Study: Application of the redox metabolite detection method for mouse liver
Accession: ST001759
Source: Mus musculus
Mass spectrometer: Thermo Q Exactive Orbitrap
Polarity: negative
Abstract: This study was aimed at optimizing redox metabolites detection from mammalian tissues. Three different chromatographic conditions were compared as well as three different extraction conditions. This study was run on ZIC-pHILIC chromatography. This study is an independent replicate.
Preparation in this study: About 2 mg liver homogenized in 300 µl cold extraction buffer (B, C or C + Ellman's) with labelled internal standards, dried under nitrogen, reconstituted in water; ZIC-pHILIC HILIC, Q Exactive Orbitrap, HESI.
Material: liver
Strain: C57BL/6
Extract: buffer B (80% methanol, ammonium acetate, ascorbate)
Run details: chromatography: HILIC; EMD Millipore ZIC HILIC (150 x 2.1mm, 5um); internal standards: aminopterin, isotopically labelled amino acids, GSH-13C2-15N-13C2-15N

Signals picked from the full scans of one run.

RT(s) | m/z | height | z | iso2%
338 | 128.035 | 3.3e5 | - | -
342 | 91.022 | 7.6e5 | - | -
344 | 196.073 | 2.1e5 | - | -
345 | 94.981 | 2.7e6 | - | -
347 | 76.970 | 2.4e5 | - | -
350 | 91.022 | 8.3e5 | - | -
353 | 128.035 | 6.2e5 | 1 | -
354 | 269.078 | 8.2e5 | - | -
354 | 135.031 | 6.7e5 | 1 | -
354 | 268.077 | 2.1e5 | - | -
354 | 289.056 | 1.9e5 | 1 | -
356 | 94.981 | 2.9e6 | - | -
356 | 130.087 | 1.5e6 | - | -
356 | 91.022 | 8.8e5 | 1 | -
356 | 357.090 | 2.0e5 | 1 | -
357 | 267.074 | 1.9e6 | - | -
357 | 101.061 | 2.0e5 | - | -
361 | 394.966 | 2.0e5 | 1 | -
365 | 124.988 | 1.8e5 | - | -
365 | 178.072 | 1.5e5 | - | -
366 | 185.009 | 3.7e5 | - | -
366 | 116.072 | 3.0e5 | - | -
366 | 394.966 | 2.7e5 | 1 | -
368 | 187.072 | 7.4e5 | 1 | -
368 | 127.004 | 3.8e5 | - | -
368 | 148.044 | 2.3e5 | - | -
369 | 121.030 | 3.3e5 | - | -
372 | 203.083 | 4.5e5 | - | -
372 | 159.030 | 1.4e5 | - | -
373 | 254.015 | 1.9e5 | - | -
374 | 187.025 | 9.6e6 | 1 | 1
374 | 94.981 | 2.9e6 | - | -
374 | 154.999 | 1.4e6 | 1 | -
374 | 169.014 | 6.9e5 | 1 | -
374 | 124.991 | 5.4e5 | 1 | -
374 | 111.009 | 1.9e5 | - | -
374 | 186.017 | 1.6e5 | - | -
374 | 148.986 | 1.4e5 | - | -
375 | 146.046 | 1.4e5 | - | -
380 | 189.041 | 1.8e5 | - | -
381 | 100.986 | 2.5e5 | - | -
389 | 155.046 | 2.7e5 | - | -
390 | 94.981 | 2.7e6 | - | -
390 | 254.698 | 1.5e5 | 3 | -
396 | 75.009 | 3.1e5 | - | -
398 | 91.022 | 9.0e5 | - | -
400 | 394.966 | 1.6e5 | 1 | -
401 | 166.054 | 2.5e5 | 1 | -
401 | 191.020 | 1.7e5 | - | -
401 | 204.913 | 1.5e5 | - | -
402 | 163.061 | 2.5e5 | 1 | -
402 | 228.932 | 2.1e5 | - | -
404 | 94.981 | 2.7e6 | - | -
404 | 76.970 | 2.6e5 | - | -
406 | 394.965 | 1.7e5 | 1 | -
410 | 151.026 | 3.1e6 | 1 | 1
411 | 94.981 | 2.8e6 | - | -
413 | 89.024 | 6.3e5 | - | -
414 | 121.030 | 3.3e5 | - | -
417 | 94.981 | 2.7e6 | - | -
419 | 188.939 | 1.7e5 | - | -
423 | 394.966 | 3.2e6 | 1 | -
423 | 135.971 | 1.8e6 | - | -
423 | 185.009 | 1.4e6 | - | -
423 | 86.000 | 4.3e5 | - | -
423 | 187.025 | 3.9e5 | - | -
423 | 153.997 | 2.4e5 | - | -
423 | 146.966 | 1.6e5 | - | -
425 | 116.072 | 1.2e6 | 1 | -
426 | 89.024 | 5.7e5 | - | -
428 | 100.986 | 2.5e5 | - | -
432 | 391.572 | 2.6e5 | 1 | -
432 | 784.155 | 2.3e5 | - | -
437 | 105.019 | 4.4e6 | 1 | -
437 | 115.076 | 3.6e5 | - | -
438 | 219.032 | 7.1e5 | 1 | -
438 | 218.035 | 1.6e5 | - | -
440 | 89.024 | 6.1e5 | - | -
441 | 208.993 | 1.3e5 | - | -
443 | 330.047 | 2.0e5 | 1 | -
444 | 394.966 | 5.6e5 | 1 | 8
444 | 185.009 | 2.9e5 | - | -
444 | 586.097 | 1.7e5 | - | -
446 | 114.056 | 4.4e5 | - | -
447 | 121.030 | 3.4e5 | - | -
449 | 283.069 | 4.0e5 | 1 | -
449 | 180.067 | 5.8e5 | 1 | -
452 | 172.958 | 3.6e5 | - | -
454 | 135.030 | 6.1e5 | - | -
458 | 100.986 | 2.4e5 | - | -
460 | 394.965 | 9.7e5 | 1 | 8
460 | 185.009 | 4.9e5 | - | -
460 | 187.025 | 2.8e5 | - | -
460 | 86.000 | 2.4e5 | - | -
460 | 166.054 | 2.0e5 | 1 | -
461 | 88.004 | 1.3e5 | - | -
463 | 173.009 | 8.3e5 | 1 | -
467 | 394.966 | 8.3e5 | 1 | 7
467 | 89.024 | 6.1e5 | - | -
467 | 86.000 | 4.5e5 | - | -
467 | 187.025 | 1.9e5 | - | -
467 | 146.966 | 1.4e5 | - | -
470 | 335.050 | 2.5e5 | - | -
472 | 167.021 | 4.1e6 | 1 | -
472 | 303.059 | 3.9e5 | 1 | -
472 | 75.009 | 2.8e5 | - | -
472 | 325.041 | 2.1e5 | 1 | -
472 | 132.868 | 1.4e5 | - | -
473 | 91.022 | 8.1e5 | - | -
476 | 75.009 | 4.8e5 | - | -
476 | 254.698 | 3.3e5 | - | -
476 | 808.123 | 1.7e5 | 1 | -
477 | 403.556 | 3.6e5 | 2 | -
478 | 394.966 | 7.9e5 | 1 | 9
478 | 89.025 | 7.0e5 | - | -
478 | 135.024 | 4.1e5 | - | -
478 | 185.009 | 2.6e5 | - | -
479 | 192.989 | 2.9e5 | - | -
479 | 96.970 | 2.0e5 | - | -
481 | 135.037 | 1.5e5 | - | -
482 | 279.053 | 1.4e7 | 1 | 2
482 | 278.057 | 3.5e6 | - | -
482 | 91.022 | 8.6e5 | - | -
482 | 313.024 | 8.0e5 | 1 | 5
482 | 135.036 | 4.0e5 | - | -
482 | 383.115 | 3.9e5 | 1 | -
482 | 117.019 | 3.2e5 | - | -
482 | 451.069 | 3.1e5 | - | -
484 | 135.030 | 6.9e7 | 1 | 1
484 | 121.030 | 3.4e5 | - | -
484 | 271.067 | 3.3e5 | 1 | -
484 | 309.023 | 2.0e5 | 1 | 9
485 | 293.049 | 3.3e6 | 1 | -
485 | 89.024 | 7.7e5 | - | -
485 | 239.004 | 2.6e5 | - | -
487 | 135.026 | 3.0e5 | - | -
488 | 245.043 | 4.7e5 | - | -
488 | 157.012 | 3.8e5 | - | -
488 | 315.031 | 2.1e5 | 1 | -
490 | 94.981 | 2.7e6 | - | -
491 | 197.004 | 1.7e5 | - | -
493 | 220.008 | 2.1e5 | - | -
493 | 145.014 | 1.8e5 | - | -
494 | 572.081 | 5.6e5 | 1 | 4
494 | 285.536 | 1.4e5 | - | -
497 | 91.022 | 8.3e5 | - | -
497 | 89.024 | 5.5e5 | - | -
500 | 173.540 | 1.4e5 | 2 | -
501 | 394.966 | 5.1e5 | 1 | 8
501 | 348.088 | 4.6e5 | - | -
502 | 181.072 | 2.3e5 | - | -
502 | 228.932 | 1.6e5 | - | -
502 | 188.939 | 1.4e5 | - | -
503 | 172.958 | 2.7e5 | - | -
503 | 320.093 | 1.3e5 | 1 | -
506 | 139.985 | 2.5e5 | - | -
508 | 91.022 | 9.4e5 | 1 | -
509 | 113.024 | 4.6e5 | - | -
509 | 394.966 | 2.6e5 | - | -
511 | 139.985 | 3.4e5 | - | -
511 | 155.994 | 1.4e5 | - | -
515 | 113.024 | 7.3e5 | - | -
515 | 71.014 | 3.9e5 | - | -
515 | 217.034 | 3.7e5 | - | -
515 | 195.041 | 2.8e5 | - | -
517 | 89.024 | 1.3e6 | - | -
517 | 135.971 | 6.4e5 | - | -
517 | 394.966 | 5.8e5 | 1 | 8
518 | 195.061 | 4.8e5 | - | -
518 | 413.092 | 2.1e5 | 1 | 8
520 | 197.055 | 8.1e5 | - | -
520 | 75.009 | 1.7e5 | - | -
521 | 383.101 | 1.7e6 | 1 | 4
521 | 382.105 | 4.6e5 | - | -
521 | 115.076 | 3.8e5 | - | -
521 | 299.025 | 1.5e5 | - | -
521 | 117.019 | 1.5e5 | - | -
521 | 112.986 | 1.4e5 | - | -
523 | 195.051 | 6.0e7 | 1 | -
523 | 113.024 | 1.2e6 | - | -
523 | 177.041 | 4.9e5 | - | -
523 | 165.019 | 2.2e5 | - | -
523 | 331.555 | 2.1e5 | 2 | -
524 | 135.030 | 3.1e6 | - | -
524 | 101.024 | 6.8e5 | 1 | -
524 | 71.014 | 6.3e5 | - | -
524 | 165.041 | 6.0e5 | - | -
524 | 118.051 | 6.0e5 | - | -
524 | 664.120 | 4.4e5 | 1 | 9
524 | 394.966 | 3.3e5 | 1 | 9
524 | 298.115 | 2.9e5 | 1 | -
524 | 195.059 | 2.4e5 | - | -
524 | 195.063 | 1.8e5 | - | -
524 | 185.009 | 1.4e5 | - | -
526 | 89.024 | 1.6e6 | - | -
526 | 215.033 | 7.7e5 | 1 | -
526 | 288.120 | 6.2e5 | 1 | -
527 | 176.044 | 2.7e5 | - | -
527 | 95.014 | 1.6e5 | - | -
529 | 334.126 | 3.0e5 | 1 | -
529 | 154.062 | 6.4e6 | 1 | 1
529 | 91.022 | 8.5e5 | - | -
529 | 163.074 | 3.9e5 | - | -
529 | 359.120 | 2.1e5 | - | -
530 | 179.056 | 1.1e6 | 1 | -
530 | 85.030 | 2.8e5 | - | -
532 | 89.024 | 1.7e6 | 1 | -
532 | 113.024 | 1.5e6 | - | -
532 | 101.024 | 8.2e5 | - | -
532 | 71.014 | 7.0e5 | - | -
532 | 161.046 | 5.0e5 | 1 | -
532 | 283.030 | 3.3e5 | - | -
532 | 546.172 | 1.5e5 | - | -
533 | 367.106 | 8.2e6 | 1 | 3
533 | 366.110 | 2.0e6 | - | -
533 | 547.169 | 5.6e5 | 1 | 7
533 | 323.079 | 4.4e5 | 1 | 4
533 | 143.035 | 4.3e5 | - | -
533 | 119.035 | 2.8e5 | - | -
533 | 217.030 | 2.7e5 | 1 | -
533 | 242.052 | 2.4e5 | - | -
533 | 147.030 | 1.6e5 | - | -
535 | 265.148 | 3.3e5 | - | -
535 | 382.551 | 6.7e5 | 2 | -
535 | 88.040 | 6.6e5 | - | -
535 | 254.698 | 3.8e5 | - | -
535 | 131.035 | 2.2e5 | - | -
536 | 368.038 | 2.1e5 | - | -
536 | 363.074 | 1.6e6 | 1 | -
536 | 304.071 | 8.0e5 | 1 | -
536 | 71.014 | 6.3e5 | - | -
536 | 124.003 | 3.0e5 | - | -
536 | 493.053 | 2.7e5 | 1 | -
536 | 766.113 | 2.6e5 | 1 | 13
536 | 206.010 | 1.4e5 | - | -
536 | 175.017 | 1.4e5 | - | -
538 | 94.981 | 2.9e6 | - | -
538 | 121.030 | 3.4e5 | - | -
539 | 115.004 | 5.8e5 | - | -
539 | 318.096 | 3.0e5 | 1 | 6
541 | 175.025 | 1.8e7 | 1 | 1
541 | 300.040 | 1.1e6 | 1 | 5
541 | 88.040 | 6.2e5 | 1 | -
541 | 171.007 | 5.5e5 | - | -
541 | 87.009 | 3.0e5 | - | -
541 | 125.018 | 2.8e5 | - | -
541 | 76.970 | 2.7e5 | - | -
541 | 381.111 | 1.8e5 | - | -
542 | 346.056 | 1.5e7 | 1 | 2
542 | 522.088 | 3.4e5 | 1 | 5
542 | 362.078 | 4.4e5 | - | -
542 | 359.043 | 4.0e5 | - | -
542 | 174.017 | 3.3e5 | - | -
542 | 693.123 | 2.2e5 | 1 | 4
542 | 379.069 | 1.9e5 | - | -
543 | 471.071 | 2.5e6 | 1 | 5
544 | 186.005 | 9.1e6 | 1 | 2
544 | 114.020 | 4.9e6 | 1 | 1
544 | 94.981 | 2.9e6 | - | -
544 | 362.037 | 1.4e6 | 1 | 3
544 | 134.047 | 2.9e5 | - | -
544 | 124.011 | 2.9e5 | 1 | -
544 | 86.025 | 2.7e5 | - | -
544 | 211.001 | 1.5e5 | - | -
544 | 351.057 | 1.5e5 | 1 | -
545 | 533.067 | 1.6e5 | 1 | -
545 | 91.022 | 8.7e5 | - | -
545 | 79.957 | 3.3e5 | - | -
545 | 251.018 | 1.4e5 | - | -
547 | 124.007 | 5.7e7 | 1 | 5
547 | 125.007 | 4.4e5 | - | -
548 | 499.052 | 3.3e5 | 1 | 17
548 | 249.022 | 1.5e6 | - | -
548 | 125.004 | 1.9e5 | - | -
550 | 124.012 | 4.0e5 | - | -
550 | 126.012 | 3.3e5 | - | -
551 | 127.051 | 4.0e5 | - | -
551 | 521.034 | 1.8e5 | - | -
551 | 80.965 | 1.5e5 | - | -
553 | 394.966 | 3.0e5 | 1 | 7
553 | 101.061 | 1.9e5 | - | -
553 | 164.000 | 1.6e5 | - | -
554 | 145.062 | 6.4e6 | 1 | 1
554 | 271.004 | 1.3e6 | - | -
554 | 91.022 | 8.7e5 | 1 | 3
554 | 143.108 | 7.4e5 | - | -
554 | 787.122 | 2.1e5 | 1 | 11
556 | 127.051 | 4.6e5 | 1 | -
556 | 418.001 | 1.4e5 | 1 | 13
557 | 662.104 | 1.2e6 | 1 | 7
557 | 540.054 | 8.7e5 | 1 | 5
557 | 167.044 | 2.5e5 | - | -
558 | 325.126 | 1.4e5 | - | -
559 | 292.059 | 2.5e5 | - | -
559 | 249.055 | 2.3e5 | - | -
560 | 188.057 | 4.9e6 | 1 | 1
560 | 131.046 | 2.3e5 | - | -
560 | 170.046 | 1.6e5 | - | -
560 | 144.067 | 1.3e5 | - | -
562 | 91.022 | 8.4e5 | - | -
563 | 431.092 | 1.2e6 | 1 | 11
563 | 121.030 | 3.3e5 | - | -
563 | 453.074 | 2.3e5 | 1 | 8
568 | 91.022 | 9.3e5 | - | -
568 | 306.062 | 2.0e5 | - | -
568 | 344.024 | 1.4e5 | 1 | 11
569 | 94.981 | 2.6e6 | - | -
569 | 308.072 | 1.9e6 | - | -
569 | 328.059 | 1.5e6 | - | -
569 | 635.145 | 8.3e5 | 1 | 9
569 | 308.081 | 5.8e5 | - | -
569 | 89.024 | 4.8e5 | - | -
569 | 324.094 | 2.0e5 | - | -
569 | 614.166 | 1.9e5 | - | -
569 | 129.541 | 1.4e5 | - | -
571 | 152.535 | 1.5e6 | 2 | -
572 | 657.128 | 2.1e5 | 1 | -
572 | 306.077 | 4.4e7 | 1 | -
572 | 91.022 | 8.7e5 | - | -
572 | 613.163 | 7.1e5 | - | -
572 | 197.987 | 7.0e5 | - | -
572 | 272.089 | 5.7e5 | - | -
572 | 309.075 | 1.9e5 | 1 | -
572 | 286.060 | 1.9e5 | 1 | -
572 | 288.066 | 1.7e5 | 1 | -
572 | 329.063 | 1.5e5 | - | -
574 | 94.981 | 2.6e6 | - | -
574 | 110.985 | 5.6e5 | - | -
574 | 306.095 | 3.3e5 | - | -
574 | 350.041 | 2.6e5 | - | -
574 | 306.092 | 2.3e5 | - | -
577 | 128.035 | 8.5e5 | 1 | -
578 | 110.985 | 7.1e5 | - | -
578 | 135.971 | 5.9e5 | - | -
578 | 174.041 | 1.9e5 | - | -
580 | 91.022 | 8.6e5 | - | -
580 | 78.959 | 2.3e5 | - | -
581 | 146.046 | 6.3e6 | 1 | 1
581 | 168.028 | 4.2e5 | 1 | -
581 | 102.056 | 4.1e5 | 1 | -
581 | 152.060 | 2.0e5 | - | -
583 | 132.030 | 9.8e5 | - | -
584 | 115.076 | 3.2e5 | - | -
584 | 104.035 | 2.6e5 | - | -
586 | 214.049 | 7.9e5 | 1 | -
587 | 156.030 | 1.3e5 | - | -
589 | 132.030 | 1.7e6 | 1 | -
589 | 135.971 | 5.6e5 | - | -
589 | 78.959 | 2.8e5 | - | -
589 | 137.041 | 2.0e5 | - | -
590 | 558.066 | 1.2e6 | 1 | 3
590 | 96.970 | 7.3e5 | - | -
590 | 182.059 | 6.3e5 | 1 | -
590 | 244.059 | 4.4e5 | 1 | -
592 | 326.961 | 2.3e5 | 1 | -
592 | 339.076 | 1.8e5 | 1 | -
592 | 304.044 | 1.6e5 | 1 | -
592 | 300.049 | 1.6e5 | - | -
592 | 304.068 | 1.6e5 | 1 | -
593 | 354.073 | 1.7e5 | - | -
593 | 134.047 | 2.5e5 | - | -
593 | 212.963 | 1.5e5 | - | -
593 | 170.999 | 1.4e5 | - | -
595 | 171.007 | 2.1e7 | 1 | 1
595 | 91.022 | 8.6e5 | - | -
595 | 192.988 | 6.9e5 | 1 | -
595 | 365.003 | 4.4e5 | - | -
595 | 115.076 | 3.7e5 | 1 | -
595 | 248.984 | 3.7e5 | - | -
595 | 537.016 | 1.7e5 | - | -
596 | 78.959 | 4.1e5 | - | -
596 | 384.977 | 1.4e5 | 1 | 14
598 | 343.021 | 6.3e6 | 1 | 3
598 | 229.012 | 1.0e6 | 1 | -
598 | 402.987 | 4.9e5 | 1 | 5
598 | 89.024 | 4.8e5 | - | -
598 | 363.034 | 4.5e5 | 1 | 3
598 | 401.026 | 2.5e5 | 1 | -
598 | 394.966 | 2.0e5 | 1 | -
598 | 170.999 | 1.5e5 | - | -
598 | 366.966 | 1.4e5 | 1 | -
599 | 426.023 | 2.2e6 | 1 | -
599 | 135.971 | 6.8e5 | - | -
599 | 191.020 | 3.9e5 | 1 | -
602 | 495.043 | 8.4e5 | 1 | 3
602 | 73.029 | 1.7e5 | - | -
604 | 117.019 | 2.7e6 | 1 | -
604 | 89.024 | 4.5e5 | - | -
606 | 323.029 | 4.1e6 | 1 | 2
606 | 147.030 | 9.1e5 | 1 | -
606 | 129.019 | 3.5e5 | 1 | -
606 | 401.007 | 1.4e5 | 1 | -
607 | 606.075 | 1.9e6 | 1 | 6
607 | 345.011 | 2.4e5 | 1 | -
608 | 302.534 | 6.0e5 | 1 | -
608 | 357.104 | 2.3e5 | 1 | -
608 | 487.100 | 2.0e5 | - | -
610 | 628.059 | 2.3e5 | 1 | 7
610 | 168.991 | 1.3e5 | - | -
613 | 94.981 | 2.7e6 | - | -
